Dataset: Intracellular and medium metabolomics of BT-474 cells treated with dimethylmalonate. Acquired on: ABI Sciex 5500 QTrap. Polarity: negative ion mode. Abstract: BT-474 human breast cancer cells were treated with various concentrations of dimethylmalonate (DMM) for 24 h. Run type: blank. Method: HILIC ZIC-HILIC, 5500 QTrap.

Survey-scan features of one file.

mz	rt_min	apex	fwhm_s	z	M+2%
227.202	0.82	3.2e3	11	-	-
269.249	1.28	5.2e3	25	-	-
255.230	1.38	4.4e4	24	-	-
253.217	1.38	6.6e3	13	-	-
227.202	1.40	5.4e3	17	-	-
78.960	1.53	2.3e2	6	-	-
253.217	1.76	2.3e3	7	-	-
78.960	1.88	2.3e2	14	-	-
253.217	1.96	2.0e3	10	-	-
73.030	2.85	4.5e5	15	-	-
88.052	2.85	6.8e4	4	-	-
59.014	2.86	8.5e5	120	-	-
71.014	2.90	7.7e3	5	-	-
87.009	2.90	7.5e3	5	-	-
78.960	3.81	4.9e2	4	-	-
147.045	3.83	7.2e2	9	-	-
87.009	3.92	9.8e2	11	-	-
78.960	4.02	3.1e2	4	-	-
78.960	4.06	1.2e2	6	-	-
147.045	4.14	2.9e2	9	-	-
78.960	4.23	1.6e2	4	-	-
78.960	4.26	2.3e2	3	-	-
408.011	4.29	2.7e2	9	-	-
147.045	4.42	2.9e2	7	-	-
78.960	4.43	2.3e2	4	-	-
78.960	4.47	3.1e2	6	-	-
78.960	4.55	3.7e2	3	-	-
78.960	4.75	7.4e2	5	-	-
78.960	4.95	1.2e2	13	-	-
408.011	5.05	8.2e1	10	-	-
78.960	5.08	3.1e2	5	-	-
88.040	5.29	9.2e3	103	-	-
78.960	5.38	4.0e2	3	-	-
78.960	5.65	4.1e2	6	-	-
99.009	5.81	2.5e3	9	-	-
79.957	5.95	1.4e3	5	-	-
78.960	6.05	5.8e2	4	-	-
88.040	6.22	7.3e3	5	-	-
88.040	6.29	8.5e3	7	-	-
88.040	6.35	7.7e3	4	-	-
128.035	6.41	5.5e2	21	-	-
78.960	6.47	6.1e2	4	-	-
120.012	6.49	1.0e4	74	-	-
99.009	6.49	3.2e3	5	-	-
102.056	6.49	3.2e3	7	-	-
88.040	6.60	7.6e3	9	-	-
71.014	6.66	4.6e4	7	-	-
71.014	6.77	4.8e4	3	-	-
88.040	6.90	7.1e3	8	-	-
71.014	7.01	4.8e4	5	-	-
88.040	7.01	7.5e3	10	-	-
120.012	7.01	2.2e3	6	-	-
71.014	7.22	5.7e4	4	-	-
88.040	7.24	9.8e3	10	-	-
120.012	7.29	1.5e4	36	-	-
71.014	7.35	4.4e4	7	-	-
87.009	7.35	2.8e3	108	-	-
120.012	7.43	1.3e3	13	-	-
88.040	7.48	7.9e3	68	-	-
73.033	7.58	1.2e4	181	-	-
120.012	7.70	1.2e4	13	-	-
71.014	7.79	5.3e4	41	-	-
115.004	7.81	1.3e4	62	-	-
71.014	8.08	4.4e4	4	-	-
71.014	8.29	5.7e4	31	-	-
408.011	8.35	1.3e2	10	-	-
408.011	8.75	8.0e1	5	-	-
87.009	9.39	3.1e3	66	-	-
111.009	9.93	1.6e4	235	-	-
173.009	10.38	3.0e3	245	-	-
156.078	12.76	1.7e2	28	-	-
131.083	12.85	2.2e3	27	-	-
156.078	13.79	5.6e1	3	-	-
156.078	13.95	5.6e1	2	-	-
156.078	13.98	4.8e1	2	-	-
156.078	14.04	7.2e1	2	-	-
156.078	14.18	6.0e1	2	-	-
156.078	14.24	5.6e1	1	-	-
156.078	14.45	4.4e1	2	-	-
156.078	14.53	5.6e1	2	-	-
156.078	14.59	7.2e1	3	-	-
156.078	14.71	5.6e1	2	-	-
156.078	14.89	4.8e1	3	-	-
156.078	14.93	6.4e1	2	-	-
156.078	15.08	5.2e1	3	-	-
156.078	15.31	4.4e1	3	-	-
156.078	15.38	4.8e1	4	-	-
156.078	15.47	4.4e1	2	-	-
156.078	15.54	4.4e1	1	-	-
156.078	15.62	6.0e1	3	-	-
156.078	15.70	8.8e1	1	-	-
156.078	15.75	3.6e1	2	-	-
156.078	15.83	3.6e1	3	-	-
156.078	15.87	4.0e1	2	-	-
156.078	15.95	4.0e1	1	-	-
156.078	16.07	3.6e1	1	-	-
156.078	16.28	4.8e1	1	-	-
156.078	16.34	5.6e1	2	-	-
156.078	16.49	4.8e1	2	-	-
156.078	16.57	5.2e1	1	-	-
156.078	16.67	4.8e1	3	-	-
156.078	16.71	4.4e1	2	-	-
156.078	16.84	3.2e1	2	-	-
156.078	16.93	4.4e1	3	-	-
